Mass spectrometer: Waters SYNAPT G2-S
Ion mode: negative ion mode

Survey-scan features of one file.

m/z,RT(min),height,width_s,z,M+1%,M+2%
503.260,13.39,1.1e3,5,-,-,-
139.930,13.39,9.7e2,4,-,-,-
327.232,13.39,9.6e2,13,-,-,-
854.487,13.39,9.2e2,5,-,-,-
774.502,13.39,8.9e2,11,1,55,-
844.511,13.39,6.7e2,11,-,-,-
845.533,13.39,6.6e2,7,-,-,-
903.573,13.39,6.4e2,8,-,-,-
816.445,13.41,4.0e3,5,1,59,-
838.429,13.41,3.8e3,4,-,-,-
850.466,13.41,3.5e3,5,1,55,-
804.514,13.41,3.0e3,6,1,36,18
323.189,13.41,2.5e3,4,-,-,-
1028.509,13.41,2.4e3,5,1,53,-
840.439,13.41,2.4e3,7,1,45,-
814.430,13.41,2.3e3,5,-,-,-
397.225,13.41,2.2e3,5,-,-,-
922.576,13.41,2.0e3,8,1,64,-
750.539,13.41,2.0e3,10,1,64,-
867.515,13.41,2.0e3,5,1,64,-
887.454,13.41,1.9e3,6,-,-,-
1026.499,13.41,1.8e3,3,-,-,-
381.231,13.41,1.7e3,5,-,-,-
855.497,13.41,1.6e3,7,-,-,-
793.500,13.41,1.6e3,5,1,37,-
793.553,13.41,1.5e3,11,-,-,-
841.503,13.41,1.4e3,10,1,74,54
895.486,13.41,1.4e3,8,-,-,-
351.220,13.41,1.4e3,6,-,-,-
758.475,13.41,1.2e3,5,-,-,-
743.483,13.41,1.2e3,7,1,50,-
876.446,13.41,1.2e3,5,-,-,-
904.477,13.41,9.8e2,8,-,-,-
748.488,13.41,9.3e2,10,1,48,-
477.302,13.41,9.3e2,7,-,-,-
894.495,13.41,9.2e2,5,-,-,-
791.492,13.41,8.4e2,7,-,-,-
677.430,13.41,8.2e2,5,-,-,-
752.523,13.41,7.6e2,10,-,-,-
872.453,13.41,7.0e2,7,-,-,-
778.499,13.41,7.0e2,7,1,63,-
780.552,13.41,7.0e2,11,-,-,-
1053.513,13.41,6.9e2,6,-,-,-
879.495,13.41,6.8e2,7,-,-,-
881.500,13.41,6.0e2,9,-,-,-
791.476,13.41,5.7e2,7,-,-,-
452.277,13.41,5.4e2,11,-,-,-
688.490,13.41,5.3e2,9,-,-,-
662.329,13.41,5.0e2,6,-,-,-
923.546,13.41,4.5e2,7,-,-,-
634.331,13.41,4.5e2,9,-,-,-
922.541,13.41,4.3e2,7,-,-,-
712.491,13.41,4.0e2,16,-,-,-
492.344,13.41,3.8e2,13,-,-,-
275.168,13.42,3.7e3,5,1,12,-
117.929,13.42,3.5e3,5,-,-,-
840.526,13.42,3.4e3,4,1,39,-
305.215,13.42,3.2e3,6,1,18,-
311.168,13.42,3.1e3,4,-,-,-
217.853,13.42,2.7e3,3,-,-,-
795.518,13.42,2.5e3,5,1,47,-
926.516,13.42,2.3e3,6,1,59,45
600.202,13.42,2.3e3,4,-,-,-
291.199,13.42,2.2e3,6,-,-,-
277.183,13.42,2.2e3,5,-,-,-
624.202,13.42,2.1e3,4,-,-,-
949.519,13.42,2.0e3,4,1,59,38
931.514,13.42,1.9e3,7,1,49,-
844.559,13.42,1.9e3,5,1,43,-
524.299,13.42,1.8e3,8,1,33,103
900.497,13.42,1.7e3,7,1,65,-
814.516,13.42,1.7e3,6,1,35,-
114.934,13.42,1.3e3,5,-,-,-
100.934,13.42,1.1e3,7,-,-,-
118.927,13.42,1.1e3,8,-,-,-
843.520,13.42,9.7e2,9,-,-,-
905.500,13.42,7.1e2,6,-,-,-
929.513,13.42,6.8e2,4,-,-,-
847.558,13.42,6.8e2,6,-,-,-
865.506,13.42,5.9e2,9,-,-,-
775.517,13.42,5.8e2,16,-,-,-
929.490,13.42,4.5e2,7,-,-,-
934.535,13.42,4.1e2,10,-,-,-
419.255,13.42,3.8e2,6,-,-,-
922.484,13.44,3.8e3,6,1,57,-
848.470,13.44,2.3e3,7,1,50,26
896.472,13.44,2.1e3,6,1,77,-
948.505,13.44,1.6e3,5,-,-,-
599.319,13.44,1.0e3,6,-,-,-
963.502,13.44,8.6e2,5,-,-,-
928.438,13.44,6.2e2,7,1,87,-
920.561,13.44,5.7e2,14,1,70,-
965.514,13.44,5.6e2,6,-,-,-
619.287,13.44,4.6e2,7,-,-,-
281.248,13.44,4.4e2,33,-,-,-
798.526,13.44,4.0e2,7,-,-,-
815.543,13.44,3.7e2,6,-,-,-
716.521,13.46,3.7e3,11,1,41,19
740.520,13.46,3.4e3,8,1,39,-
816.552,13.46,2.0e3,11,1,51,77
